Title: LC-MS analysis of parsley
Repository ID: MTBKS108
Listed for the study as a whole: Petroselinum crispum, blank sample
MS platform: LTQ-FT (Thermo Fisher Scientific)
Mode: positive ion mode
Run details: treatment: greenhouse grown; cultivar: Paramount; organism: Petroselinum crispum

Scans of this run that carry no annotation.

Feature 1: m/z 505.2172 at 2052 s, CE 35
ProductMz,int
160.181,10
178.137,7
188.095,15
202.984,11
204.905,58
239.133,22
240.175,19
246.162,6
263.000,11
274.150,6
282.353,7
283.140,11
309.164,9
310.154,7
313.118,24
325.303,11
326.131,13
329.160,56
333.122,95
335.213,47
343.325,15
356.151,6
358.161,13
368.432,9
374.093,11
375.781,12
386.961,16
441.267,21
457.141,5
459.349,9
461.062,14
469.228,7
470.251,21
475.302,16
482.840,12
487.254,100

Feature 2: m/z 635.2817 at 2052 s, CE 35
ProductMz,int
233.105,17
251.042,16
327.167,10
394.810,6
412.899,21
472.276,100
473.254,32
617.186,5

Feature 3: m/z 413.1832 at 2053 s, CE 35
ProductMz,int
146.870,5
233.007,100
251.174,88
325.137,5
328.719,11
341.019,6
355.237,10
377.234,5
394.845,84

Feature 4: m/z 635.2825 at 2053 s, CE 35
ProductMz,int
233.160,26
251.155,20
327.284,9
394.991,9
412.948,32
472.188,100
473.254,39
617.315,7

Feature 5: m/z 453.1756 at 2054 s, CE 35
ProductMz,int
291.231,6
417.264,12
435.269,100
436.256,5

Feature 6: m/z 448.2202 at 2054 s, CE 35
ProductMz,int
287.056,100
414.066,7

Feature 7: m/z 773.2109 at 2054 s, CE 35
ProductMz,int
287.103,54
449.125,100
610.938,76
754.299,5

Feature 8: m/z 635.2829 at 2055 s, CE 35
ProductMz,int
233.113,43
251.029,34
327.220,8
395.112,14
412.916,52
472.237,100
473.260,38
617.060,10

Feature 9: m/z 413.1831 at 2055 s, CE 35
ProductMz,int
159.145,5
190.960,4
233.100,79
248.896,5
251.125,100
268.134,5
348.768,9
368.307,4
370.416,5
380.716,8
390.200,6
395.293,62
404.139,7

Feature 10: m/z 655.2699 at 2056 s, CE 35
ProductMz,int
187.983,39
205.053,100
276.910,4
379.173,6
397.047,17
415.111,12

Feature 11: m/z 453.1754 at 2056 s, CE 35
ProductMz,int
291.236,6
417.222,11
435.215,100
436.160,4

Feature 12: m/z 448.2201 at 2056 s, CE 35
ProductMz,int
287.042,100
414.100,4

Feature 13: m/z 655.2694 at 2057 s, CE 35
ProductMz,int
187.992,40
205.012,100
379.208,5
397.164,17
414.961,16

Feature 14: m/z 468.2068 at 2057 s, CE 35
ProductMz,int
205.959,10
305.206,26
306.333,7
307.180,8
368.145,11
449.294,6
450.535,18
451.307,100

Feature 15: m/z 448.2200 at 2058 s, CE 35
ProductMz,int
287.022,100
413.996,5

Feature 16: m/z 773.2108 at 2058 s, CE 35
ProductMz,int
287.069,57
449.071,100
610.949,85
754.246,4

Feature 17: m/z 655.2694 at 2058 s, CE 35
ProductMz,int
188.019,45
189.084,21
204.975,100
206.084,67
249.095,6
397.015,11
398.139,12
414.980,17
416.043,9
433.978,4
569.254,15
578.399,42
612.340,24
638.284,5

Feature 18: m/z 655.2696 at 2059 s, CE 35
ProductMz,int
188.012,38
205.053,100
378.983,6
397.081,16
415.082,13

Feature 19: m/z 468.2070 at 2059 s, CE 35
ProductMz,int
205.874,9
305.160,35
306.352,11
307.277,6
414.918,5
449.113,9
450.375,7
451.246,100

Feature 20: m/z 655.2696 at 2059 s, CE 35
ProductMz,int
187.973,45
189.125,17
205.007,100
205.988,50
397.028,16
398.104,16
414.943,9
416.037,14
511.356,5
569.229,15
578.429,26
611.847,5
612.462,17

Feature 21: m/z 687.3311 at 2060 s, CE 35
ProductMz,int
205.044,100
206.076,12
258.820,24
285.161,19
295.087,87
301.847,17
302.905,33
312.887,15
315.183,5
320.861,22
332.854,17
337.198,5
338.824,11
349.027,5
350.061,9
350.960,7
429.271,4
462.836,5
464.388,7
465.164,16
481.197,4
504.842,8
505.782,4
525.204,6
527.450,9
528.365,5
642.436,29
643.442,9
668.726,23

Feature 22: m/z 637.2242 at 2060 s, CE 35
ProductMz,int
188.075,47
205.020,100
233.011,17
234.033,12
251.044,12
252.143,11
395.962,8
412.954,11
414.008,24
473.440,5
474.247,14
475.323,5
618.183,5

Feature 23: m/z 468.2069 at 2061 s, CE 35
ProductMz,int
305.269,34
306.140,8
306.997,8
321.980,4
335.013,4
450.540,18
451.320,100

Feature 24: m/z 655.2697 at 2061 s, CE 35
ProductMz,int
188.087,34
189.078,18
205.012,100
206.091,55
276.826,7
397.123,13
398.099,14
415.158,9
415.984,9
569.387,7
578.353,17
612.270,7

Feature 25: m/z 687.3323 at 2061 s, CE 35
ProductMz,int
205.030,100
206.142,4
213.252,6
241.082,7
248.919,5
257.874,4
259.192,4
267.153,9
276.993,4
284.705,11
285.353,10
294.899,100
302.377,25
303.047,24
312.719,14
314.381,5
320.326,7
321.039,7
332.797,31
339.087,7
350.712,15
482.779,51
511.359,5
527.254,6
528.572,4
554.360,5
642.294,18
643.314,4
667.768,7
669.109,28

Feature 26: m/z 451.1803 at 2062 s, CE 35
ProductMz,int
145.901,11
163.902,5
167.134,24
168.109,28
246.199,5
265.890,5
287.148,11
288.155,19
289.152,100
331.160,13
332.049,4
336.302,6
361.257,11
363.265,9
370.236,7
391.209,24
407.249,10
416.139,6
433.065,24
433.962,7
442.253,6

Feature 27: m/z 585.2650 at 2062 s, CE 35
ProductMz,int
187.945,55
204.989,100
423.203,44
424.253,7
567.310,6

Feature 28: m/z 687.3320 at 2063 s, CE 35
ProductMz,int
205.000,85
205.995,8
241.002,6
249.058,7
258.096,5
258.720,14
266.947,5
276.985,4
285.072,17
295.018,100
301.866,11
303.184,10
312.687,14
314.894,5
320.674,10
332.286,8
332.946,16
338.895,5
350.699,9
464.332,5
465.072,10
482.147,10
482.981,28
524.299,7
555.274,5
642.271,8
643.323,7
669.248,12

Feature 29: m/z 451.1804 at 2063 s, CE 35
ProductMz,int
167.107,38
168.138,28
231.107,4
265.287,5
287.141,25
288.137,20
289.105,100
301.894,4
319.192,5
330.337,5
331.193,5
361.178,5
363.169,13
391.319,16
405.170,11
407.196,8
422.004,4
433.187,25
434.113,8

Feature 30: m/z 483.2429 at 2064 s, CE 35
ProductMz,int
187.942,6
205.079,40
261.152,4
283.006,4
285.077,9
303.102,71
321.237,25
332.882,5
351.360,8
397.352,4
424.053,5
437.068,4
441.467,18
442.195,17
447.268,14
456.237,7
465.241,100
471.125,6
474.129,15

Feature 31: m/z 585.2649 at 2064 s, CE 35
ProductMz,int
188.035,43
205.044,100
423.281,49
424.311,5

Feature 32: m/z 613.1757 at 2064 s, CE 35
ProductMz,int
205.054,4
451.231,4
457.062,4
475.088,11
559.067,8
577.221,65
595.087,100

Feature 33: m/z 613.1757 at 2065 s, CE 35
ProductMz,int
475.212,10
559.129,10
577.121,67
595.036,100

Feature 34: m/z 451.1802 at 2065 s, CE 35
ProductMz,int
167.097,18
168.134,17
231.127,6
271.222,6
288.045,11
289.198,100
318.842,4
329.055,8
331.281,17
336.184,9
361.145,7
363.288,12
391.319,15
397.481,8
402.847,6
407.174,5
423.255,5
433.224,22
434.140,7
442.502,7

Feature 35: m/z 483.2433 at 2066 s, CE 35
ProductMz,int
187.969,13
205.148,44
207.040,6
283.132,9
303.174,82
319.138,4
320.667,11
321.326,17
338.936,15
354.233,9
362.380,5
380.008,7
393.212,5
398.137,5
413.211,7
423.238,11
437.411,8
441.252,7
442.132,7
446.991,5
453.287,5
456.304,8
465.200,100
474.178,27

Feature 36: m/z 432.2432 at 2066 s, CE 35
ProductMz,int
253.172,100

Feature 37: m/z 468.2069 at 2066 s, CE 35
ProductMz,int
306.041,5
307.056,5
398.205,5
414.651,4
433.238,10
450.247,19
451.255,100

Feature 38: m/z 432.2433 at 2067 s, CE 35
ProductMz,int
253.141,100

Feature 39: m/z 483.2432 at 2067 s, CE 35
ProductMz,int
144.022,4
167.794,4
170.963,9
174.975,4
188.005,21
205.017,35
213.188,5
289.179,4
291.136,4
295.143,5
303.211,44
321.310,6
327.207,5
345.233,5
349.238,7
351.025,17
354.260,7
367.067,4
397.215,6
404.212,5
409.291,7
410.090,5
417.209,4
424.067,7
429.070,4
435.220,4
439.127,8
441.809,22
447.227,12
456.152,6
459.322,10
465.207,100
466.332,5

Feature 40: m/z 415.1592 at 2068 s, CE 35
ProductMz,int
120.999,5
128.989,6
130.981,5
133.164,7
149.013,10
167.115,63
179.095,8
186.795,5
190.948,4
231.086,9
249.029,5
252.964,7
271.206,10
277.168,7
283.121,5
293.071,6
325.145,6
327.273,4
351.354,5
353.254,7
355.134,7
361.047,7
368.238,11
369.313,16
371.235,5
379.154,37
385.179,5
387.097,43
396.351,25
397.208,100
